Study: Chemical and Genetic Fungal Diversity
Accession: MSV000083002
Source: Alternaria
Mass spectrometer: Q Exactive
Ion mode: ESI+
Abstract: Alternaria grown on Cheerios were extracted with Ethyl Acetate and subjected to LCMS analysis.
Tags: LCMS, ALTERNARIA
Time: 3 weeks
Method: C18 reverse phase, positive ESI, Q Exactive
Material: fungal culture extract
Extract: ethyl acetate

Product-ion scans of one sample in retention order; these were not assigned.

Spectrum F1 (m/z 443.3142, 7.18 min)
[69.0698, 64] [71.0854, 82] [95.0853, 26] [167.1427, 36] [201.1270, 76] [214.1070, 55] [277.1789, 55] [425.3046, 100] [426.2623, 33] [443.3198, 63]

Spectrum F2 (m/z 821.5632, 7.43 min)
[62.9818, 51] [411.2859, 9] [415.2573, 18] [416.2603, 2] [433.2676, 100] [434.2708, 15]

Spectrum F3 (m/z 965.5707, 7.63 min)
[355.2232, 25] [356.2271, 2] [481.2909, 100] [482.2962, 14] [507.2702, 91] [508.2734, 15]

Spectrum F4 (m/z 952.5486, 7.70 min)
[207.0860, 4] [208.0939, 3] [468.2705, 100] [469.2737, 15] [507.2703, 14] [508.2733, 3]

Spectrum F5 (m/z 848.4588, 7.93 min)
[419.1744, 100] [420.1780, 12] [433.1895, 19] [447.2054, 8] [579.2985, 25] [607.3303, 28] [633.3453, 96] [634.3481, 23] [651.3558, 47] [652.3602, 11]

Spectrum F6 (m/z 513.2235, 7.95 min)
[273.0136, 99] [398.1264, 26] [399.1361, 65] [400.1414, 30] [401.1483, 100] [442.1758, 32] [470.2866, 67] [472.1942, 49] [490.2087, 40] [513.2241, 35]

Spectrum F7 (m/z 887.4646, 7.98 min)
[273.0135, 34] [398.1253, 33] [399.1322, 64] [400.1422, 64] [454.1886, 74] [472.1977, 78] [815.4090, 34] [851.4465, 35] [869.4571, 100] [870.4563, 38]

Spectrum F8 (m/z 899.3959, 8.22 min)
[236.0887, 14] [412.1559, 38] [438.1432, 25] [440.1882, 13] [465.1304, 89] [609.2595, 100] [610.2623, 21] [637.2910, 30] [680.3086, 69] [681.3123, 15]

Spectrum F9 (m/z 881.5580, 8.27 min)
[236.0887, 22] [257.1869, 4] [408.2498, 5] [434.2652, 23] [435.2685, 3] [452.2757, 100] [453.2790, 13]

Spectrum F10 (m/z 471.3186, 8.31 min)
[170.1172, 13] [196.0963, 9] [214.1069, 64] [217.1947, 4] [340.2262, 9] [358.2367, 6] [394.2730, 5] [411.2995, 9] [412.2827, 6] [471.3199, 100]

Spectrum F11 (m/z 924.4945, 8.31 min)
[161.1321, 6] [229.0682, 11] [273.0579, 10] [408.1622, 5] [440.1516, 10] [474.2578, 100] [512.2089, 8] [530.2194, 8] [906.4826, 8] [924.4928, 6]

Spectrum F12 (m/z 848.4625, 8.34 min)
[419.1744, 100] [420.1779, 14] [433.1898, 12] [579.2991, 22] [607.3307, 12] [633.3453, 82] [634.3486, 20] [651.3560, 53] [652.3589, 13] [669.3673, 7]

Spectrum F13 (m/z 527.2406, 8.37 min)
[60.0445, 48] [287.0291, 100] [412.1400, 23] [413.1490, 53] [414.1571, 26] [415.1638, 78] [456.1909, 31] [486.2150, 39] [504.2265, 25] [527.2396, 26]

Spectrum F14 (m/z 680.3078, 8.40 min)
[364.0708, 15] [412.1558, 35] [421.1408, 14] [438.1433, 24] [465.1307, 100] [466.1335, 12] [609.2597, 60] [610.2626, 13] [637.2914, 18] [680.3088, 23]

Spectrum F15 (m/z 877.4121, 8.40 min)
[364.0705, 28] [392.0650, 67] [412.1557, 32] [438.1433, 67] [448.1276, 74] [465.1308, 97] [483.2057, 27] [609.2596, 80] [662.2990, 42] [680.3088, 100]

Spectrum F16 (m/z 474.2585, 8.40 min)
[62.9818, 8] [173.0056, 5] [190.0835, 6] [229.0681, 23] [241.0680, 9] [273.0578, 20] [404.2156, 4] [430.2314, 5] [456.2473, 7] [474.2578, 100]

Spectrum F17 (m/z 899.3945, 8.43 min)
[412.1559, 39] [421.1413, 13] [438.1432, 22] [440.1885, 14] [465.1306, 94] [609.2598, 100] [610.2631, 23] [637.2912, 30] [680.3090, 82] [681.3119, 22]

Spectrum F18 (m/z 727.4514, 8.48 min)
[232.0702, 2] [299.1972, 17] [300.2010, 2] [325.1764, 14] [326.1801, 2] [343.1869, 4] [407.2549, 2] [425.2650, 3] [493.2546, 1] [727.4514, 100]

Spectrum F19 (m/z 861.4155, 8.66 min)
[336.0753, 33] [364.0708, 35] [392.0651, 81] [438.1433, 100] [448.1277, 99] [449.1324, 16] [465.1304, 34] [476.1600, 18] [607.2451, 24] [664.3146, 16]

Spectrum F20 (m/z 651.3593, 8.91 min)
[184.0728, 9] [311.2936, 39] [362.1043, 11] [419.1743, 48] [433.1901, 26] [447.2043, 13] [579.2993, 88] [580.3031, 17] [633.3441, 29] [651.3530, 100]

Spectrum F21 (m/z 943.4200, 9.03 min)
[176.0314, 46] [232.0939, 100] [465.1303, 10] [479.1461, 12] [609.2598, 11] [621.2604, 9] [680.3083, 9] [724.3350, 12] [734.3174, 14] [943.4171, 11]

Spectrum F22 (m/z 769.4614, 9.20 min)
[299.1973, 97] [300.2007, 10] [325.1763, 3] [340.2236, 4] [343.1869, 100] [344.1903, 11] [449.2649, 3] [769.4620, 6]

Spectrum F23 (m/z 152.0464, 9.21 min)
[88.0040, 45] [89.0017, 12] [97.0093, 19] [100.0139, 7] [110.0598, 6] [111.0199, 100] [112.0176, 28] [115.9638, 10] [133.9743, 7] [138.9798, 6]

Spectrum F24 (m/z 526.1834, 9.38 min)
[243.9744, 62] [261.9852, 65] [270.2787, 85] [283.2621, 58] [300.0007, 92] [372.0735, 100] [373.0792, 50] [390.0828, 55] [480.1518, 56] [485.1563, 85]

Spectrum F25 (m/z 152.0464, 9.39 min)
[88.0040, 44] [89.0017, 12] [97.0093, 20] [98.0070, 5] [100.0139, 7] [111.0199, 100] [112.0176, 27] [115.9638, 11] [133.9743, 6] [138.9798, 6]

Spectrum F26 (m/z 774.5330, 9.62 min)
[257.0802, 45] [275.0908, 47] [303.0858, 74] [321.0959, 100] [339.1065, 33] [359.1478, 42] [367.1011, 39] [377.1583, 66] [423.1638, 38] [433.2202, 71]

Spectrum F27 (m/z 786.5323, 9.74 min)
[184.0729, 100] [269.0801, 14] [287.0905, 16] [315.0854, 28] [333.0959, 34] [371.1477, 14] [379.1011, 19] [389.1583, 22] [435.1637, 18] [445.2206, 26]

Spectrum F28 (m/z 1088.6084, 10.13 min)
[458.2469, 32] [472.2625, 36] [565.2833, 40] [579.2988, 23] [725.4065, 34] [797.4644, 77] [798.4677, 16] [869.5215, 100] [870.5250, 21] [1088.6084, 96]

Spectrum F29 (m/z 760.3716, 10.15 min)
[86.0962, 9] [124.9998, 4] [184.0730, 100] [334.1086, 4] [529.1985, 14] [545.1940, 5] [570.2231, 4] [671.3114, 12] [689.3237, 9] [760.3712, 24]

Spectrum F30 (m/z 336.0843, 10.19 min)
[187.9847, 7] [211.0010, 11] [229.9589, 100] [233.9899, 13] [238.9955, 33] [257.0059, 11] [280.0222, 10] [295.0577, 22] [313.0687, 45] [336.0847, 51]

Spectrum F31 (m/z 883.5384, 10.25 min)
[400.2052, 18] [418.2160, 34] [454.2524, 14] [472.2628, 100] [473.2665, 17] [579.2996, 12] [739.4238, 10] [811.4808, 22] [865.5276, 18] [883.5378, 44]

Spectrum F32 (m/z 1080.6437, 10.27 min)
[418.2156, 11] [419.1743, 31] [433.1899, 16] [472.2627, 45] [579.2990, 79] [633.3455, 29] [651.3560, 100] [652.3599, 14] [865.5263, 40] [883.5370, 45]

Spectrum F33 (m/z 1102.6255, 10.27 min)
[454.2525, 13] [472.2626, 53] [579.2991, 44] [651.3563, 21] [739.4232, 29] [811.4803, 67] [812.4841, 17] [883.5374, 96] [884.5419, 26] [1102.6248, 100]

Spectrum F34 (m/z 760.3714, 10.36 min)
[86.0963, 10] [124.9994, 4] [184.0730, 100] [334.1095, 4] [529.1979, 14] [545.1908, 6] [671.3125, 14] [689.3225, 9] [712.3378, 4] [760.3726, 31]

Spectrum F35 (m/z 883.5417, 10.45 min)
[119.0854, 27] [418.2155, 24] [454.2529, 16] [472.2628, 100] [473.2658, 15] [579.2990, 20] [739.4236, 18] [811.4811, 41] [812.4838, 14] [883.5374, 80]

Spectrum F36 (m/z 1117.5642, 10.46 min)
[398.1406, 34] [412.1562, 70] [470.1974, 35] [484.2133, 78] [502.2239, 54] [525.2400, 41] [827.4266, 44] [898.4752, 78] [912.4921, 53] [1117.5654, 100]

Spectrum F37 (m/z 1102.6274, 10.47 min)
[454.2524, 12] [472.2626, 58] [579.2988, 39] [651.3578, 22] [739.4230, 30] [811.4810, 71] [812.4852, 14] [883.5374, 100] [884.5505, 19] [1102.6226, 93]

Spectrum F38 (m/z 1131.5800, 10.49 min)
[412.1559, 85] [430.1664, 30] [465.1306, 42] [484.2131, 100] [502.2239, 65] [525.2403, 45] [769.3839, 32] [841.4412, 63] [912.4913, 85] [1131.5789, 94]

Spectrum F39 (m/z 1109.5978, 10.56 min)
[412.1559, 72] [430.1666, 37] [465.1308, 100] [483.2057, 28] [484.2131, 38] [501.2162, 64] [609.2590, 95] [680.3088, 66] [894.4805, 44] [912.4915, 40]

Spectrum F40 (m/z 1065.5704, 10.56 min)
[412.1558, 38] [438.1430, 29] [465.1310, 73] [483.2060, 22] [596.2520, 18] [609.2585, 100] [610.2614, 16] [637.2894, 21] [680.3090, 62] [868.4587, 18]

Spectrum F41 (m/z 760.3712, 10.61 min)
[70.0381, 8] [86.0964, 9] [184.0731, 100] [334.1088, 5] [529.1974, 14] [545.1918, 9] [671.3107, 16] [672.3124, 5] [689.3242, 14] [760.3712, 31]

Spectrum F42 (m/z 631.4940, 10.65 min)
[306.1251, 4] [362.1871, 14] [418.2496, 39] [419.2528, 7] [474.3121, 100] [475.3154, 20] [530.3748, 41] [531.3780, 10] [586.4368, 38] [587.4401, 9]

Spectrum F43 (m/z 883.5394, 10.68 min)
[400.2050, 18] [418.2157, 29] [454.2526, 15] [472.2626, 100] [473.2662, 16] [579.2994, 15] [739.4229, 15] [811.4806, 34] [865.5273, 19] [883.5372, 79]

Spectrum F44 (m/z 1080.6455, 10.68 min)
[418.2155, 15] [419.1743, 38] [433.1903, 21] [472.2629, 50] [579.2992, 92] [633.3455, 32] [651.3562, 100] [652.3597, 16] [865.5269, 38] [883.5378, 41]

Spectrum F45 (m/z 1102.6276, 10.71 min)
[454.2553, 12] [472.2630, 51] [579.2989, 38] [651.3573, 18] [739.4245, 33] [811.4805, 65] [812.4856, 15] [883.5377, 90] [884.5395, 19] [1102.6216, 100]

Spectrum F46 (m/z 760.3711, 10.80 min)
[86.0964, 10] [184.0730, 100] [334.1086, 7] [433.2166, 6] [529.1975, 19] [545.1927, 8] [671.3098, 17] [689.3174, 16] [690.3275, 7] [760.3706, 52]

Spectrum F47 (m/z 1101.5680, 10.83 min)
[198.1123, 33] [398.1411, 19] [412.1566, 46] [451.1158, 29] [465.1291, 20] [484.2137, 29] [595.2839, 42] [811.4310, 66] [882.4811, 78] [1101.5688, 100]

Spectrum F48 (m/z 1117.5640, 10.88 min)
[412.1557, 78] [484.2134, 95] [502.2235, 69] [525.2397, 44] [827.4260, 44] [898.4771, 69] [912.4922, 80] [919.7325, 100] [920.7339, 58] [1117.5580, 82]

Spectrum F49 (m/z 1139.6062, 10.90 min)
[412.1573, 52] [465.1303, 88] [531.2256, 44] [607.2435, 100] [609.2603, 89] [680.3087, 71] [710.3210, 63] [910.4783, 47] [924.4937, 43] [942.4971, 63]

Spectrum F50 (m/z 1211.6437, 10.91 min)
[236.0885, 39] [380.2182, 32] [529.1987, 25] [671.3130, 42] [689.3218, 22] [760.3707, 68] [761.3783, 16] [935.4799, 45] [936.4842, 17] [1211.6411, 100]

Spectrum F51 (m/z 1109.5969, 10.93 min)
[412.1560, 75] [430.1666, 29] [465.1308, 100] [484.2132, 40] [501.2162, 52] [609.2584, 93] [637.2910, 31] [680.3087, 66] [894.4810, 37] [912.4913, 36]

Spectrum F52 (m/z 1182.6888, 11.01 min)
[412.1556, 92] [430.1670, 37] [465.1307, 66] [484.2126, 92] [501.2166, 44] [502.2234, 58] [609.2582, 45] [680.3077, 33] [841.4422, 52] [912.4929, 100]

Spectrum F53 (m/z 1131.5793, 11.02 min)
[412.1557, 78] [484.2129, 93] [501.2164, 30] [502.2236, 63] [525.2397, 46] [697.3112, 29] [769.3836, 31] [841.4406, 59] [912.4913, 100] [1131.5796, 47]

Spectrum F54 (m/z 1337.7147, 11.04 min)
[236.0892, 9] [380.2164, 8] [412.1574, 9] [484.2135, 12] [502.2240, 7] [891.4232, 7] [921.4653, 21] [922.4601, 7] [935.4847, 8] [1337.7113, 100]

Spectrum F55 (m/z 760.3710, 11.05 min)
[86.0962, 10] [184.0730, 100] [214.1067, 5] [334.1100, 10] [433.2138, 8] [529.2004, 24] [671.3124, 21] [689.3198, 17] [712.3318, 4] [760.3726, 51]

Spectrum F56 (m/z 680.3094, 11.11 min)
[69.9710, 12] [270.0417, 12] [336.0765, 14] [364.0702, 12] [412.1551, 37] [438.1446, 19] [465.1310, 100] [609.2602, 54] [637.2924, 17] [680.3096, 23]

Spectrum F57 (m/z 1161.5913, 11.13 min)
[232.0939, 31] [412.1561, 18] [450.2600, 100] [484.2135, 22] [898.4770, 30] [920.4585, 18] [921.4625, 18] [952.4828, 68] [953.4861, 21] [1161.5901, 94]

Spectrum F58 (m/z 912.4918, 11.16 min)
[410.1398, 25] [412.1559, 88] [430.1666, 41] [484.2133, 100] [485.2190, 20] [501.2163, 54] [502.2234, 69] [525.2401, 31] [841.4412, 48] [912.4919, 53]

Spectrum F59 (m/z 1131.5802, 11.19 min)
[412.1562, 49] [484.2134, 57] [501.2166, 18] [502.2242, 36] [525.2402, 20] [769.3835, 16] [841.4409, 46] [912.4917, 100] [913.4951, 20] [1131.5814, 55]

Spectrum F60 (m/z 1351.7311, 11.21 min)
[380.2186, 12] [412.1557, 16] [484.2132, 20] [502.2240, 13] [686.4357, 37] [687.4390, 39] [688.4421, 18] [923.4438, 19] [935.4808, 22] [1351.7292, 100]

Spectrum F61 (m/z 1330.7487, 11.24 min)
[412.1559, 52] [440.2058, 57] [441.2083, 44] [484.2131, 46] [495.2649, 47] [496.2677, 92] [497.2710, 100] [498.2739, 46] [912.4920, 72] [913.4908, 47]

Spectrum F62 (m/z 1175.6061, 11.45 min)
[176.0312, 32] [232.0937, 50] [236.0885, 29] [380.2182, 27] [412.1555, 37] [484.2126, 42] [912.4904, 43] [966.4977, 94] [967.5003, 29] [1175.6051, 100]

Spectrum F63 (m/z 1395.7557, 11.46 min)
[236.0888, 20] [380.2183, 19] [412.1563, 18] [466.2559, 16] [484.2128, 20] [502.2233, 13] [935.4805, 52] [936.4805, 14] [1377.7457, 17] [1395.7539, 100]

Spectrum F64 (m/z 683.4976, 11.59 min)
[60.0445, 3] [299.1974, 100] [300.2006, 10] [340.2239, 6] [343.1869, 84] [344.1904, 10]

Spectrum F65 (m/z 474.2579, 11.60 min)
[62.9817, 5] [173.0056, 8] [190.0842, 5] [214.0806, 3] [229.0677, 29] [241.0665, 9] [273.0584, 25] [430.2323, 4] [456.2492, 3] [474.2581, 100]

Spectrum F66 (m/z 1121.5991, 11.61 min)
[215.1790, 22] [412.1565, 24] [422.0757, 100] [441.1594, 25] [479.1465, 53] [483.2065, 34] [484.2137, 33] [692.3086, 52] [912.4922, 28] [923.7607, 30]

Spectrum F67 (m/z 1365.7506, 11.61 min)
[236.0891, 13] [380.2185, 11] [410.2276, 12] [412.1566, 21] [484.2131, 23] [502.2234, 16] [525.2422, 13] [921.4634, 17] [935.4700, 17] [1365.7440, 100]

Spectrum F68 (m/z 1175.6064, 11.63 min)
[232.0939, 48] [412.1559, 83] [430.1665, 29] [484.2130, 100] [502.2237, 56] [525.2402, 40] [841.4406, 43] [912.4910, 64] [966.4986, 48] [1175.6053, 66]

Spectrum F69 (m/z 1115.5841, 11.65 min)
[412.1554, 63] [465.1309, 30] [484.2129, 41] [502.2241, 28] [596.2530, 27] [609.2982, 49] [825.4459, 74] [896.4953, 100] [897.4963, 26] [1115.5833, 66]

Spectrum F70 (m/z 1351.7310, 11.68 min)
[236.0886, 19] [380.2183, 15] [412.1561, 21] [484.2128, 24] [502.2239, 17] [525.2445, 12] [923.4450, 14] [935.4812, 19] [936.4842, 13] [1351.7286, 100]

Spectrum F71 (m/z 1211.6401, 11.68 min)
[236.0885, 25] [380.2186, 21] [434.2662, 11] [529.1974, 17] [671.3124, 29] [689.3237, 17] [760.3711, 52] [935.4813, 37] [936.4839, 11] [1211.6434, 100]

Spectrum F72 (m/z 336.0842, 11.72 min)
[187.9853, 9] [211.0009, 12] [229.9588, 100] [233.9904, 15] [238.9955, 36] [257.0058, 13] [280.0234, 11] [295.0577, 22] [313.0684, 44] [336.0843, 55]

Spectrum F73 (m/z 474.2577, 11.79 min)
[62.9818, 8] [173.0051, 7] [190.0834, 7] [229.0679, 35] [241.0684, 8] [273.0578, 31] [404.2152, 3] [430.2325, 6] [456.2490, 8] [474.2581, 100]

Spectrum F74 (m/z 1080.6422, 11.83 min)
[419.1743, 31] [472.2624, 57] [579.2990, 100] [633.3451, 46] [651.3560, 68] [821.5011, 19] [839.5102, 22] [847.5159, 32] [865.5273, 68] [883.5377, 52]

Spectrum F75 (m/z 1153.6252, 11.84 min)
[412.1556, 65] [422.0757, 75] [430.1656, 49] [479.1451, 51] [484.2129, 50] [501.2158, 100] [621.2598, 71] [724.3352, 51] [894.4807, 57] [912.4904, 63]

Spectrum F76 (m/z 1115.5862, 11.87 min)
[412.1556, 50] [465.1313, 30] [484.2128, 39] [502.2240, 25] [609.2980, 65] [650.3233, 27] [825.4451, 67] [896.4963, 97] [897.4999, 29] [1115.5841, 100]

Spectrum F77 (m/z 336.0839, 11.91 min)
[187.9850, 7] [211.0003, 11] [229.9589, 100] [233.9901, 14] [238.9956, 33] [257.0064, 10] [280.0228, 9] [295.0578, 20] [313.0683, 33] [336.0844, 40]

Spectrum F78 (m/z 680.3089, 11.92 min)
[412.1555, 29] [421.1407, 13] [438.1414, 18] [439.2014, 19] [465.1307, 100] [495.2648, 25] [609.2592, 60] [610.2621, 17] [637.2878, 16] [680.3107, 24]

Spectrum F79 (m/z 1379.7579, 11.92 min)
[236.0886, 9] [380.2176, 9] [412.1562, 24] [484.2130, 28] [502.2232, 18] [525.2408, 12] [841.4432, 9] [935.4820, 11] [950.4660, 11] [1379.7546, 100]

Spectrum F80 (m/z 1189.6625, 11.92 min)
[529.1980, 34] [545.1927, 15] [671.3116, 36] [672.3172, 10] [689.3220, 25] [712.3425, 7] [742.3602, 19] [760.3705, 100] [761.3736, 28] [966.5015, 7]

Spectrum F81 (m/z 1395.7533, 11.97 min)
[236.0888, 27] [380.2181, 20] [412.1566, 29] [484.2133, 29] [502.2235, 20] [771.3227, 17] [935.4809, 64] [936.4822, 18] [1351.7271, 33] [1395.7545, 100]

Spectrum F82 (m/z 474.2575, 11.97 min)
[62.9818, 6] [173.0057, 5] [190.0838, 9] [229.0682, 28] [241.0674, 6] [273.0578, 27] [430.2322, 5] [432.1746, 6] [456.2455, 7] [474.2578, 100]

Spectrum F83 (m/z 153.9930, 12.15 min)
[79.9962, 4] [89.0017, 43] [90.0004, 10] [98.0070, 15] [101.0107, 18] [112.0176, 100] [113.0162, 28] [117.9591, 10] [135.9697, 6] [140.9751, 5]

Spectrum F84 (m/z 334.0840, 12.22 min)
[158.9735, 11] [252.0302, 8] [270.0416, 76] [287.0557, 6] [288.0522, 83] [289.0553, 6] [293.0575, 100] [294.0601, 9] [311.0681, 25] [334.0840, 40]

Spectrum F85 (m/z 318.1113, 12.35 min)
[244.8593, 35] [253.8794, 10] [254.0692, 10] [254.8436, 34] [272.0800, 100] [272.8542, 85] [277.8587, 11] [290.0904, 30] [295.0956, 25] [295.8679, 20]

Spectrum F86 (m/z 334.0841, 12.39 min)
[158.9735, 10] [252.0300, 7] [270.0417, 67] [271.0444, 5] [288.0522, 72] [289.0550, 5] [293.0576, 100] [294.0606, 9] [311.0681, 28] [334.0840, 15]
